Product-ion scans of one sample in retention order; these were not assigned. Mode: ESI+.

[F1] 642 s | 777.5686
| m/z | rel. int. |
|---|---|
| 777.568 | 100 |
| 140.141 | 2 |
| 184.070 | 1 |
| 422.326 | 1 |

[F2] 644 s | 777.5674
| m/z | rel. int. |
|---|---|
| 777.567 | 100 |
| 775.552 | 14 |

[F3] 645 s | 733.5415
| m/z | rel. int. |
|---|---|
| 733.542 | 100 |
| 731.514 | 4 |
| 730.523 | 1 |

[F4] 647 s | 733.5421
| m/z | rel. int. |
|---|---|
| 733.542 | 100 |
| 731.527 | 6 |
| 730.485 | 1 |

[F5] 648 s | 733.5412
| m/z | rel. int. |
|---|---|
| 733.542 | 100 |
| 731.528 | 5 |
| 730.521 | 2 |

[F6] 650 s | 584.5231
| m/z | rel. int. |
|---|---|
| 255.231 | 100 |
| 227.200 | 79 |
| 283.261 | 78 |
| 584.523 | 34 |
| 199.169 | 29 |
| 256.233 | 21 |
| 311.293 | 19 |
| 228.204 | 16 |
| 284.264 | 14 |
| 257.238 | 5 |
| 200.170 | 4 |
| 582.698 | 3 |

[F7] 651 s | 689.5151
| m/z | rel. int. |
|---|---|
| 689.516 | 100 |
| 687.500 | 2 |

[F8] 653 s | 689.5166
| m/z | rel. int. |
|---|---|
| 689.517 | 100 |
| 184.070 | 1 |
| 687.500 | 1 |
| 686.491 | 1 |
| 283.259 | 1 |

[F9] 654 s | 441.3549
| m/z | rel. int. |
|---|---|
| 441.355 | 100 |
| 438.502 | 65 |
| 439.505 | 54 |
| 270.315 | 4 |
| 214.252 | 4 |
| 242.281 | 2 |
| 215.252 | 1 |

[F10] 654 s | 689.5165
| m/z | rel. int. |
|---|---|
| 689.517 | 100 |
| 687.498 | 4 |
| 686.487 | 1 |

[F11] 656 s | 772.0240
| m/z | rel. int. |
|---|---|
| 177.113 | 100 |
| 133.086 | 82 |
| 144.076 | 63 |
| 166.089 | 56 |
| 210.113 | 55 |
| 184.071 | 30 |

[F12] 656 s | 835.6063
| m/z | rel. int. |
|---|---|
| 835.607 | 100 |
| 752.487 | 10 |
| 752.994 | 9 |
| 753.489 | 6 |
| 833.602 | 3 |
| 753.992 | 3 |
| 312.296 | 3 |
| 833.552 | 2 |
| 311.290 | 2 |

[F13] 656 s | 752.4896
| m/z | rel. int. |
|---|---|
| 752.490 | 100 |
| 144.076 | 6 |
| 177.112 | 4 |
| 133.085 | 4 |
| 377.213 | 3 |
| 188.104 | 3 |
| 749.414 | 2 |
| 166.090 | 2 |
| 750.528 | 2 |
| 221.137 | 2 |
| 210.114 | 2 |
| 333.185 | 2 |
| 749.538 | 2 |

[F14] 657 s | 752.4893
| m/z | rel. int. |
|---|---|
| 752.490 | 100 |
| 144.076 | 7 |
| 133.085 | 5 |
| 177.113 | 5 |
| 166.088 | 4 |
| 749.409 | 2 |
| 188.102 | 2 |
| 750.533 | 2 |
| 377.211 | 2 |
| 215.127 | 2 |
| 210.115 | 2 |
| 421.243 | 2 |
| 309.277 | 1 |
| 221.139 | 1 |
| 333.185 | 1 |

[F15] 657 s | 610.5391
| m/z | rel. int. |
|---|---|
| 253.215 | 100 |
| 283.262 | 90 |
| 255.231 | 68 |
| 309.276 | 45 |
| 227.200 | 44 |
| 281.247 | 42 |
| 610.537 | 41 |
| 254.220 | 26 |
| 284.265 | 25 |
| 282.248 | 21 |
| 310.283 | 12 |
| 256.233 | 11 |
| 228.202 | 5 |

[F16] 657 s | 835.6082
| m/z | rel. int. |
|---|---|
| 835.609 | 100 |
| 752.486 | 11 |
| 752.988 | 9 |
| 753.490 | 6 |
| 753.991 | 3 |

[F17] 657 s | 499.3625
| m/z | rel. int. |
|---|---|
| 311.295 | 100 |
| 312.300 | 56 |
| 496.512 | 27 |
| 497.511 | 19 |

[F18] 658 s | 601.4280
| m/z | rel. int. |
|---|---|
| 601.427 | 100 |
| 599.445 | 18 |
| 215.105 | 12 |
| 598.434 | 11 |
| 189.055 | 9 |
| 256.113 | 8 |
| 135.046 | 8 |
| 295.093 | 7 |

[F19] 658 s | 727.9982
| m/z | rel. int. |
|---|---|
| 133.086 | 100 |
| 177.111 | 72 |
| 144.077 | 68 |
| 166.089 | 60 |
| 188.101 | 51 |
| 377.211 | 36 |
| 421.241 | 36 |
| 232.128 | 30 |
| 221.137 | 29 |
| 419.224 | 25 |
| 210.116 | 24 |
| 727.998 | 24 |
| 117.091 | 23 |
| 341.336 | 19 |

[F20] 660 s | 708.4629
| m/z | rel. int. |
|---|---|
| 708.463 | 100 |
| 309.278 | 7 |
| 311.292 | 6 |
| 706.599 | 5 |
| 323.257 | 4 |
| 377.213 | 4 |
| 166.089 | 3 |
| 144.076 | 3 |
| 177.111 | 3 |
| 133.086 | 3 |
| 421.239 | 3 |
| 705.501 | 2 |
| 188.103 | 2 |
| 312.297 | 2 |
| 321.238 | 2 |
| 463.245 | 2 |
| 706.507 | 2 |
| 485.347 | 1 |
| 232.127 | 1 |
| 325.272 | 1 |
| 310.284 | 1 |
| 307.258 | 1 |
| 701.396 | 1 |
| 375.197 | 1 |
| 210.112 | 1 |
| 283.259 | 1 |
| 333.185 | 1 |
| 221.136 | 1 |
| 657.371 | 1 |
| 324.261 | 1 |
| 465.267 | 1 |

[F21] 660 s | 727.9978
| m/z | rel. int. |
|---|---|
| 215.128 | 100 |
| 311.289 | 40 |
| 166.090 | 32 |
| 177.113 | 27 |
| 188.101 | 25 |
| 133.085 | 24 |
| 144.077 | 21 |

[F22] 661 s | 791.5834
| m/z | rel. int. |
|---|---|
| 791.585 | 100 |
| 708.461 | 10 |
| 708.967 | 9 |
| 709.463 | 4 |
| 184.073 | 4 |

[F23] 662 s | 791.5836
| m/z | rel. int. |
|---|---|
| 791.584 | 100 |
| 708.957 | 5 |
| 708.462 | 5 |
| 709.459 | 3 |
| 184.074 | 2 |

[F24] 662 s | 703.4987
| m/z | rel. int. |
|---|---|
| 703.494 | 100 |
| 701.513 | 10 |
| 311.297 | 8 |
| 323.258 | 7 |
| 133.085 | 6 |
| 144.075 | 6 |
| 701.475 | 5 |
| 309.279 | 5 |
| 166.090 | 4 |
| 177.113 | 4 |

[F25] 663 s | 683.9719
| m/z | rel. int. |
|---|---|
| 283.263 | 100 |
| 177.112 | 61 |
| 325.274 | 47 |
| 144.075 | 46 |
| 133.086 | 41 |
| 284.269 | 36 |
| 311.294 | 33 |
| 166.089 | 30 |
| 215.127 | 24 |
| 188.099 | 24 |
| 297.241 | 19 |
| 377.213 | 16 |
| 312.299 | 16 |
| 221.138 | 16 |
| 117.092 | 15 |
| 326.277 | 13 |
| 216.130 | 12 |
| 232.132 | 11 |
| 157.083 | 10 |
| 333.183 | 10 |
| 289.162 | 8 |
| 303.175 | 8 |
| 681.463 | 8 |

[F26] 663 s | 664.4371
| m/z | rel. int. |
|---|---|
| 664.437 | 100 |
| 311.293 | 8 |
| 661.476 | 4 |
| 166.089 | 4 |
| 177.111 | 4 |
| 309.277 | 3 |
| 144.077 | 3 |
| 133.086 | 3 |
| 221.135 | 2 |
| 377.215 | 2 |
| 662.474 | 2 |
| 215.126 | 1 |
| 421.241 | 1 |
| 312.297 | 1 |
| 333.187 | 1 |
| 281.250 | 1 |
| 657.360 | 1 |
| 331.174 | 1 |

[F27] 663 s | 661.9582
| m/z | rel. int. |
|---|---|
| 659.470 | 100 |
| 133.086 | 16 |
| 144.076 | 13 |
| 177.112 | 12 |
| 377.213 | 10 |
| 166.089 | 10 |
| 188.102 | 7 |
| 221.137 | 6 |
| 333.189 | 6 |
| 421.238 | 6 |
| 210.115 | 5 |
| 232.128 | 5 |
| 311.291 | 5 |
| 657.367 | 4 |
| 529.365 | 4 |
| 309.276 | 4 |
| 507.273 | 3 |
| 613.340 | 3 |
| 375.197 | 3 |
| 471.329 | 3 |
| 215.127 | 3 |
| 399.269 | 3 |
| 331.170 | 3 |

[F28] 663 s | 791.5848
| m/z | rel. int. |
|---|---|
| 791.584 | 100 |
| 184.072 | 5 |

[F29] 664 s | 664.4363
| m/z | rel. int. |
|---|---|
| 664.437 | 100 |
| 311.293 | 5 |
| 133.086 | 4 |
| 661.475 | 4 |
| 166.090 | 3 |
| 177.112 | 3 |
| 221.135 | 2 |
| 144.077 | 2 |
| 309.276 | 2 |
| 210.113 | 2 |
| 421.241 | 2 |
| 377.214 | 2 |
| 662.475 | 1 |
| 333.188 | 1 |
| 281.247 | 1 |
| 188.100 | 1 |
| 487.330 | 1 |
| 283.263 | 1 |
| 657.356 | 1 |
| 471.324 | 1 |
| 312.298 | 1 |
| 289.162 | 1 |
| 117.090 | 1 |
| 499.355 | 1 |

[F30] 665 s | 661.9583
| m/z | rel. int. |
|---|---|
| 659.469 | 100 |
| 177.111 | 45 |
| 133.085 | 28 |
| 377.213 | 26 |
| 166.088 | 25 |
| 221.138 | 18 |
| 188.102 | 17 |
| 144.076 | 16 |
| 333.191 | 14 |
| 421.239 | 14 |
| 309.277 | 12 |
| 210.115 | 11 |
| 311.293 | 10 |
| 178.114 | 9 |
| 471.324 | 9 |
| 657.363 | 9 |
| 307.264 | 9 |
| 419.223 | 8 |
| 215.128 | 8 |
| 232.128 | 7 |
| 281.251 | 7 |
| 527.389 | 7 |
| 199.126 | 7 |
| 455.331 | 7 |

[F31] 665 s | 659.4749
| m/z | rel. int. |
|---|---|
| 659.470 | 100 |
| 133.086 | 29 |
| 177.112 | 25 |
| 144.077 | 17 |
| 377.214 | 14 |
| 166.089 | 13 |
| 221.139 | 12 |
| 188.101 | 9 |
| 333.186 | 9 |
| 421.238 | 7 |
| 210.115 | 7 |
| 657.357 | 6 |
| 307.261 | 5 |
| 639.359 | 5 |

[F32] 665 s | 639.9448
| m/z | rel. int. |
|---|---|
| 133.086 | 100 |
| 177.111 | 76 |
| 309.276 | 58 |
| 144.075 | 53 |
| 215.126 | 45 |
| 210.116 | 42 |
| 166.090 | 40 |
| 311.294 | 40 |
| 421.242 | 39 |
| 253.216 | 33 |
| 221.138 | 30 |
| 255.230 | 29 |
| 333.188 | 28 |
| 637.559 | 27 |
| 254.217 | 26 |
| 283.263 | 26 |
| 281.246 | 26 |
| 485.344 | 25 |
| 636.559 | 25 |
| 377.213 | 24 |
| 256.233 | 23 |
| 310.280 | 21 |
| 289.160 | 21 |
| 188.103 | 19 |
| 197.227 | 18 |
| 285.278 | 16 |
| 307.263 | 14 |
| 513.389 | 14 |
| 284.269 | 14 |
| 441.314 | 14 |
| 471.323 | 14 |

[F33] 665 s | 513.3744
| m/z | rel. int. |
|---|---|
| 513.375 | 100 |
| 403.204 | 9 |
| 511.398 | 8 |
| 347.140 | 5 |
| 459.265 | 4 |

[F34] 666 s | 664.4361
| m/z | rel. int. |
|---|---|
| 664.437 | 100 |
| 311.294 | 39 |
| 281.246 | 15 |
| 309.276 | 11 |
| 307.262 | 10 |
| 312.297 | 10 |
| 661.474 | 9 |
| 133.086 | 8 |
| 282.250 | 7 |
| 662.581 | 6 |
| 620.422 | 6 |
| 144.075 | 5 |
| 188.103 | 5 |

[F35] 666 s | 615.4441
| m/z | rel. int. |
|---|---|
| 615.444 | 100 |
| 177.113 | 11 |
| 133.085 | 9 |
| 166.088 | 7 |
| 144.075 | 5 |
| 188.103 | 4 |
| 613.343 | 3 |

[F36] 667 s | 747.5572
| m/z | rel. int. |
|---|---|
| 747.556 | 100 |
| 685.482 | 3 |
| 664.434 | 2 |
| 745.498 | 2 |

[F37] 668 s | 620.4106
| m/z | rel. int. |
|---|---|
| 620.411 | 100 |
| 144.075 | 4 |
| 177.111 | 3 |
| 133.084 | 3 |
| 166.091 | 3 |
| 377.213 | 2 |
| 188.101 | 2 |
| 232.127 | 1 |
| 618.461 | 1 |
| 617.459 | 1 |
| 210.114 | 1 |
| 215.127 | 1 |
| 375.196 | 1 |
| 421.240 | 1 |
| 419.224 | 1 |
| 295.263 | 1 |
| 333.188 | 1 |
| 289.167 | 1 |

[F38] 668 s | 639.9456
| m/z | rel. int. |
|---|---|
| 253.216 | 100 |
| 309.278 | 85 |
| 255.230 | 70 |
| 281.244 | 53 |
| 283.260 | 51 |
| 144.075 | 50 |
| 311.294 | 43 |
| 177.111 | 41 |
| 307.262 | 39 |
| 254.219 | 38 |
| 310.281 | 38 |
| 166.089 | 31 |
| 636.553 | 31 |
| 637.559 | 30 |
| 215.127 | 28 |
| 308.268 | 26 |
| 133.087 | 25 |
| 312.295 | 23 |
| 613.338 | 21 |
| 333.186 | 20 |
| 377.214 | 19 |
| 256.236 | 19 |
| 284.261 | 19 |
| 221.139 | 19 |
| 285.272 | 17 |

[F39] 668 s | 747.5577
| m/z | rel. int. |
|---|---|
| 747.558 | 100 |
| 745.491 | 4 |

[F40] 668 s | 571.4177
| m/z | rel. int. |
|---|---|
| 571.418 | 100 |
| 255.231 | 17 |
| 269.245 | 10 |
| 283.264 | 9 |
| 270.248 | 6 |
| 227.202 | 5 |
| 569.401 | 5 |
| 284.264 | 5 |
| 569.526 | 4 |
| 568.534 | 4 |

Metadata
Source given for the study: Homo sapiens
MS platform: maXis
Sample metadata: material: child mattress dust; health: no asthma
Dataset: Mattress Dust
Tags: asthma
Accession: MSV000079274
